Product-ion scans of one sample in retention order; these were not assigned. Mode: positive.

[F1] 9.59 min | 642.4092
374.206 999
447.268 889
175.124 704
505.310 695
389.229 682
117.085 620
621.388 581
563.348 563
405.224 546
432.248 546

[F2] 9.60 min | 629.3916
629.389 999
447.269 76
505.307 65
507.289 51
377.203 47
563.344 47
627.878 45
89.055 43
79.060 40
438.268 40

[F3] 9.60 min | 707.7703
707.770 999
117.084 49
433.248 48
705.431 37
352.206 35
345.192 34
424.255 33
432.259 31
705.753 29
99.077 28

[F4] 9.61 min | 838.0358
838.034 999
447.265 42
785.808 42
836.518 40
563.351 30
389.232 26
737.472 26
549.341 24
97.062 23
815.155 23

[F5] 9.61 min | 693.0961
693.091 999
551.317 57
475.279 51
593.357 49
691.429 49
447.275 49
445.254 47
690.083 47
432.255 46
361.206 39

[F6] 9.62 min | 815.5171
815.521 999
737.472 36
389.233 31
505.306 29
621.391 24
770.804 24
756.131 23
115.072 23
760.777 23
506.312 21

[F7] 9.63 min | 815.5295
815.530 999
505.318 31
737.473 26
563.358 22
506.320 22
447.279 22
389.235 21
331.195 19
117.086 18
621.395 15

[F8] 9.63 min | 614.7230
614.720 999
447.280 112
505.313 95
347.198 88
157.114 79
361.206 78
108.080 78
563.355 78
460.308 76
391.216 74

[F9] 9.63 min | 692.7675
692.767 999
133.082 61
175.130 56
446.273 46
184.884 43
491.296 38
424.752 35
681.403 34
419.247 33
691.102 33

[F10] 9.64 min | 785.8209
785.822 999
711.418 46
454.747 46
509.265 40
425.245 39
483.295 39
520.305 38
650.895 38
101.061 35
730.633 35

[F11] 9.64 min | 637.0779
614.713 999
374.214 796
447.274 762
615.390 756
461.277 728
380.229 672
186.119 576
615.721 564
506.321 559
374.726 542

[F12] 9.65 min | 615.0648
615.064 999
389.246 55
233.167 44
563.359 41
313.189 36
337.085 36
447.281 36
613.102 35
463.277 33
506.325 33

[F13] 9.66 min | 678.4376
678.435 999
653.383 61
675.412 56
359.212 55
675.672 52
417.250 51
407.220 50
361.215 46
446.270 40
453.270 39

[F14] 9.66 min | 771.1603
771.157 999
117.086 61
556.320 56
151.081 52
144.071 52
717.440 48
366.218 46
89.057 46
432.249 45
407.209 44

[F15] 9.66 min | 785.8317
785.832 999
767.490 71
284.805 63
541.322 62
411.232 59
756.467 59
419.262 56
567.321 55
455.273 51
281.173 49

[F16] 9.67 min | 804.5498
505.324 999
117.088 868
621.404 770
563.366 708
331.204 654
447.281 629
679.449 594
115.072 468
233.169 445
737.481 421

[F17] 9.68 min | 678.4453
678.444 999
676.433 44
133.085 29
323.193 26
108.085 26
421.232 23
446.779 23
453.281 23
359.224 22
361.218 21

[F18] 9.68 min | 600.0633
600.061 999
99.077 85
380.238 80
563.366 74
117.090 70
175.133 66
303.170 60
445.274 54
322.192 52
447.287 51

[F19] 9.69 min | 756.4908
756.491 999
498.299 46
375.814 45
535.335 44
702.790 43
166.088 43
115.073 41
349.178 40
144.074 37
133.087 35

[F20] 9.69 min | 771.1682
771.168 999
447.274 52
382.214 38
393.210 34
456.783 33
753.499 33
387.229 31
389.256 31
769.513 31
184.890 30

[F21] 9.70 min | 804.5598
389.245 999
447.287 858
505.329 710
175.131 581
563.368 487
621.413 478
507.331 476
331.203 473
117.091 471
157.124 430

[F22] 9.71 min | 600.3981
600.396 999
117.092 51
313.190 41
331.200 40
594.373 40
375.230 40
547.352 38
115.075 36
361.215 36
447.290 35

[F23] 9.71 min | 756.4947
756.496 999
535.340 45
177.113 42
681.434 38
144.076 35
115.073 34
347.203 34
512.313 32
468.294 31
315.171 31

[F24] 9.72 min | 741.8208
741.820 999
115.074 79
483.297 68
446.280 56
133.083 51
233.807 50
424.264 48
693.455 44
329.197 42
117.090 41

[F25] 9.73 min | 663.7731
663.773 999
563.366 34
186.122 33
421.240 33
373.233 32
351.219 30
179.117 25
255.154 24
489.311 24
133.087 23

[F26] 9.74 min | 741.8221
741.820 999
175.128 39
117.092 37
534.343 34
144.078 34
194.122 33
410.753 31
581.360 31
483.814 30
512.842 30

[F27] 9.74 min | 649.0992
649.097 999
402.750 47
342.218 46
405.240 44
410.251 43
621.410 41
377.222 40
447.291 40
117.090 38
186.122 37

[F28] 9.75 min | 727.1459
727.146 999
678.787 56
609.371 43
725.481 41
679.119 40
678.442 39
374.223 38
347.207 38
723.447 38
157.109 36

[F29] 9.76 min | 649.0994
649.096 999
117.090 52
647.420 42
388.236 37
419.263 34
447.286 33
371.236 32
505.337 32
315.191 26
391.227 25

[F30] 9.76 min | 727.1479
727.147 999
440.270 30
453.292 29
395.255 28
333.191 26
493.294 26
724.700 26
548.347 26
468.811 24
467.298 24

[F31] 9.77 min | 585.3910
585.389 999
433.277 62
184.884 60
505.319 57
313.196 56
563.373 56
562.626 55
447.292 54
549.359 53
344.219 51

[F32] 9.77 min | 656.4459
461.285 999
403.250 953
505.337 875
389.253 837
519.327 805
563.376 767
526.331 751
435.249 739
403.743 717
432.265 685

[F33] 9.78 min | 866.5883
866.591 999
447.286 44
820.203 36
607.389 35
433.270 34
186.121 33
724.491 27
345.197 25
376.237 25
819.879 25

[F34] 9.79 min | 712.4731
712.471 999
709.459 46
117.091 43
667.429 43
681.438 42
526.348 39
410.251 39
447.267 36
388.241 34
175.132 34

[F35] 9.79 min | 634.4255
634.424 999
631.657 116
621.425 69
389.247 50
447.295 49
505.333 46
409.269 45
429.285 43
563.380 42
631.410 40

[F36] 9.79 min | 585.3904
585.390 999
90.975 72
117.088 69
505.334 67
447.289 65
460.292 64
375.235 62
162.998 53
190.906 51
379.258 51

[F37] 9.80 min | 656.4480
389.247 999
435.251 955
151.086 850
403.251 740
157.103 719
634.753 710
313.197 705
489.800 701
374.230 683
447.282 648

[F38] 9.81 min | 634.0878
634.086 999
447.291 53
631.913 40
405.243 38
359.222 31
631.670 30
380.245 29
417.759 29
388.238 29
448.295 28

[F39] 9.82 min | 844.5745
844.575 999
790.518 54
621.414 30
790.178 27
791.197 27
505.327 26
679.452 22
737.494 22
233.172 21
790.850 20

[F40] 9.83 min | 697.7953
697.793 999
475.300 44
405.245 40
117.089 34
569.375 33
361.212 32
347.199 30
695.444 30
417.261 27
468.284 25

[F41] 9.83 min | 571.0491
571.048 999
447.291 97
389.249 88
563.376 83
313.199 67
505.323 54
545.860 54
284.298 49
371.231 36
569.412 35

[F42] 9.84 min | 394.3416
394.342 999
134.094 225
323.255 47
322.250 29
135.097 16
355.250 11
106.063 10
283.219 9

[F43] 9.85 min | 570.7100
570.708 999
389.246 93
467.307 77
447.281 72
387.231 68
438.280 57
505.336 51
332.212 48
445.265 46
133.085 42

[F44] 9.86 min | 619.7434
619.739 999
539.998 112
477.987 46
558.015 45
117.089 42
433.271 38
419.257 37
413.969 31
175.132 31
455.980 31

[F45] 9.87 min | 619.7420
619.742 999
539.999 163
389.242 71
447.289 59
558.008 57
477.987 48
453.280 45
117.090 41
563.377 38
289.941 37

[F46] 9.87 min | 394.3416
394.342 999
134.094 199
322.251 38
323.254 36
135.099 26
282.213 16
223.143 14
324.264 14
355.250 13
301.197 11

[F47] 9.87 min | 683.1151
683.115 999
490.295 28
366.229 27
446.276 26
233.167 25
548.341 23
681.166 21
284.807 20
461.285 20
515.052 20

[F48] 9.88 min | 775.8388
775.838 999
637.400 42
144.075 37
347.203 35
166.087 34
374.222 32
727.130 31
133.083 31
323.185 31
468.288 31

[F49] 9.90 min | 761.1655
761.166 999
117.089 49
99.079 49
497.815 35
377.211 34
497.317 34
707.159 33
740.484 32
449.267 32
534.824 31

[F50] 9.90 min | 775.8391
775.840 999
144.075 56
579.361 53
117.089 52
723.494 51
679.448 50
186.124 46
165.098 44
563.354 43
755.456 42

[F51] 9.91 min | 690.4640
425.255 999
447.287 951
117.090 925
396.236 917
454.773 874
483.808 843
483.296 835
425.756 818
541.334 779
115.073 748

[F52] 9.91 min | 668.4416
668.441 999
117.089 45
115.074 44
505.318 43
453.284 36
99.078 31
447.289 30
291.215 29
373.234 28
419.251 28

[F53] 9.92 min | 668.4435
668.439 999
447.292 31
505.332 24
108.084 23
446.282 23
482.307 21
410.253 19
115.076 19
637.405 19
389.247 19

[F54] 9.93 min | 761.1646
761.165 999
99.079 35
439.271 32
404.754 28
665.906 28
371.240 27
706.794 27
431.280 26
151.082 26
707.450 25

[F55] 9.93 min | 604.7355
604.733 999
563.373 42
447.289 39
400.257 37
402.262 32
117.091 32
389.242 31
489.308 30
564.377 30
313.192 29

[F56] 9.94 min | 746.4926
746.489 999
432.266 35
504.825 35
117.088 32
395.241 30
89.056 28
363.193 27
87.040 25
548.344 25
177.110 24

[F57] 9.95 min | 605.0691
605.069 999
447.289 59
389.246 57
402.755 49
117.089 45
431.265 40
357.223 35
505.337 32
563.372 32
331.202 31

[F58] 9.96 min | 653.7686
653.767 999
108.084 67
447.293 57
117.090 57
389.251 40
175.130 36
409.263 36
533.339 33
347.198 31
647.418 30

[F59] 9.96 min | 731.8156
731.813 999
233.174 28
468.294 27
99.078 27
683.107 26
389.246 25
540.344 24
377.214 23
725.446 22
476.314 22

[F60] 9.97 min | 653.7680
653.767 999
447.286 46
117.090 42
505.326 36
389.245 32
521.322 28
637.402 27
347.202 25
449.273 25
504.820 24

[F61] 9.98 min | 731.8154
731.814 999
449.268 36
682.782 32
681.429 29
133.084 28
460.298 24
711.426 24
299.176 22
419.253 22
446.293 22

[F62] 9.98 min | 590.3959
590.393 999
447.291 86
117.090 66
313.195 52
505.325 46
342.213 43
389.243 42
380.742 41
108.086 40
588.728 37

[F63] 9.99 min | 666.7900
505.327 999
447.288 846
331.207 793
623.388 676
621.408 610
497.815 607
313.193 601
391.226 583
584.376 532
381.236 520

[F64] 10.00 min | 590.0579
590.057 999
505.326 69
389.246 69
563.373 38
467.315 35
409.262 35
447.287 29
390.254 28
175.134 26
158.962 24

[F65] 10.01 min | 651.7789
447.289 999
389.249 755
463.282 728
186.123 559
405.241 537
505.328 519
467.312 516
417.264 513
446.276 494
563.371 467

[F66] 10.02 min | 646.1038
117.089 999
447.287 966
351.225 790
504.326 602
562.356 565
380.241 542
446.281 536
417.255 524
505.327 519
380.745 510

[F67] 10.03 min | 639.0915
639.092 999
447.288 41
395.250 36
505.323 35
117.090 34
637.428 29
453.793 28
313.194 28
438.286 26
463.285 25

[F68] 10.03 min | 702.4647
702.464 999
653.765 65
417.262 40
366.227 39
117.089 38
446.275 37
395.260 34
653.428 33
477.302 33
87.041 32

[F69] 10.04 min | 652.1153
389.256 999
117.089 931
649.422 681
447.290 653
380.246 559
579.360 559
505.321 541
649.092 526
562.358 519
438.279 505

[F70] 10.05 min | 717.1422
717.142 999
454.277 28
175.134 21
396.236 20
438.292 20
563.366 19
389.254 17
351.221 17
402.264 17
375.232 16

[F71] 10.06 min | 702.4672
702.467 999
371.236 25
117.092 25
505.333 23
519.329 23
233.174 23
344.210 18
389.248 17
313.199 17
375.231 15

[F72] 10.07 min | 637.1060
563.374 999
505.331 965
117.088 939
634.896 931
635.437 821
634.908 772
424.274 738
482.823 730
447.295 723
438.283 662

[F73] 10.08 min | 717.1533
717.154 999
447.299 34
396.248 28
367.220 27
621.424 23
389.259 20
438.291 19
351.224 19
117.092 19
133.086 17

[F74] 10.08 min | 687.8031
687.802 999
117.089 34
639.437 28
395.756 27
99.081 26
679.472 26
115.075 24
175.137 24
417.763 23
463.290 23

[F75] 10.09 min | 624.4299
622.035 999
624.427 984
477.998 98
540.011 95
558.023 78
549.362 68
117.093 63
389.254 60
373.241 55
375.243 47

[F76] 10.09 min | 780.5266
780.529 999
563.367 65
725.861 52
151.086 45
99.079 43
702.476 41
717.479 41
717.150 40
638.424 40
393.212 39

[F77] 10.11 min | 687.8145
687.815 999
389.263 25
505.343 23
447.303 21
503.333 20
108.088 20
186.130 19
446.300 19
410.267 19
433.285 19

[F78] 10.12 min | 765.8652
765.864 999
391.242 46
717.161 46
695.479 39
461.299 37
621.427 37
417.277 34
497.335 34
711.483 34
716.822 32

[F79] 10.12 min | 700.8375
697.477 999
175.137 906
447.306 877
432.286 799
697.810 779
389.261 752
186.127 721
377.225 713
519.342 683
621.447 668

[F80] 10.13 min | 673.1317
673.130 999
391.240 39
117.092 39
389.254 31
233.180 30
133.090 26
447.301 26
460.315 26
429.284 25
417.268 25

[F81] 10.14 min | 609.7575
609.757 999
505.344 66
389.258 65
447.303 57
563.381 46
429.285 41
371.245 37
117.092 36
387.236 35
409.274 34

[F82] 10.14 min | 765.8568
765.857 999
255.163 40
621.432 37
702.471 34
461.295 32
519.336 31
716.812 29
483.320 29
403.253 28
468.312 28

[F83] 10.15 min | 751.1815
751.182 999
702.478 48
702.148 44
175.136 38
447.291 32
449.271 30
702.817 26
697.138 22
405.251 20
526.350 20

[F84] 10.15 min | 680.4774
389.259 999
467.327 875
117.093 803
381.238 659
439.781 624
497.322 621
525.347 602
380.252 564
391.240 550
449.282 542

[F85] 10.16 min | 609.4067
609.406 999
447.290 56
505.328 44
467.302 37
389.250 30
233.174 27
371.236 26
313.201 23
563.366 22
438.280 20

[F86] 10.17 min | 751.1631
751.163 999
702.799 29
99.078 28
115.074 26
703.125 25
418.254 24
233.169 23
373.231 23
363.194 23
435.253 23

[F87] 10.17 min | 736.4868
736.486 999
687.790 71
687.455 56
688.127 47
389.246 42
359.224 41
521.328 31
333.185 31
388.241 28
555.370 27

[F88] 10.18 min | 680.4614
497.312 999
409.264 910
526.334 823
117.090 700
410.251 675
678.441 641
389.246 629
351.231 626
496.819 604
438.283 564

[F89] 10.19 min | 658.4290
658.426 999
117.088 54
505.319 35
593.368 31
511.820 29
389.238 29
424.259 28
419.247 27
87.044 25
622.402 23

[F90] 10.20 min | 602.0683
447.280 999
409.256 937
389.241 787
467.294 669
496.315 647
438.776 562
563.363 558
371.231 544
380.235 531
438.277 517

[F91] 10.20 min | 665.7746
417.250 999
117.088 930
446.272 927
429.278 888
388.233 856
380.236 823
389.239 806
433.267 735
447.279 731
463.276 705

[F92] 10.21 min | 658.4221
658.421 999
419.248 39
117.087 36
447.280 29
409.249 27
563.350 23
482.792 22
511.322 21
505.316 19
389.238 17

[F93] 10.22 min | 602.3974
447.277 999
409.251 855
505.314 770
496.310 739
438.272 646
351.215 615
380.232 600
389.237 600
313.186 584
438.776 458

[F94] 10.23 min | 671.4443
446.269 999
447.278 828
389.239 786
115.070 653
405.232 625
380.239 602
467.291 590
87.042 568
637.385 555
446.769 545

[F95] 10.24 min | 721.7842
721.784 999
482.784 29
673.095 24
389.232 23
433.263 20
461.276 19
449.248 19
453.270 19
403.735 18
505.311 17

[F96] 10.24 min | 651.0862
380.229 999
482.290 821
433.254 625
419.241 600
424.250 560
366.215 539
186.119 535
438.271 495
496.302 479
115.072 476

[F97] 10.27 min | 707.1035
707.101 999
658.739 37
468.272 27
117.086 23
482.284 20
424.243 20
424.750 20
563.342 19
607.361 19
705.419 18

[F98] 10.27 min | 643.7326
643.732 999
487.289 49
447.264 45
331.189 29
505.301 29
491.286 27
448.275 27
375.211 26
371.220 26
518.304 25

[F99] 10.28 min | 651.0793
482.279 999
505.303 703
389.229 634
361.196 609
424.253 587
540.317 584
395.228 545
447.266 545
351.201 531
496.290 479

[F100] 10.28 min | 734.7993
731.435 999
692.759 846
363.175 802
117.086 762
483.273 709
389.234 653
731.776 640
731.106 615
454.252 590
454.754 565

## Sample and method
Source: Mus musculus
MS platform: maXis
Study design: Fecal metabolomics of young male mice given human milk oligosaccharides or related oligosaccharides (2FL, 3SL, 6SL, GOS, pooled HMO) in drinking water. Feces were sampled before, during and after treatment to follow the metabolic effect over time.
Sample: treatment: HMO in drinking water; method: C18 reverse phase, positive ESI LC-MS/MS; treatment stage: Treatment; material: feces; time: day of treatment: d3
MassIVE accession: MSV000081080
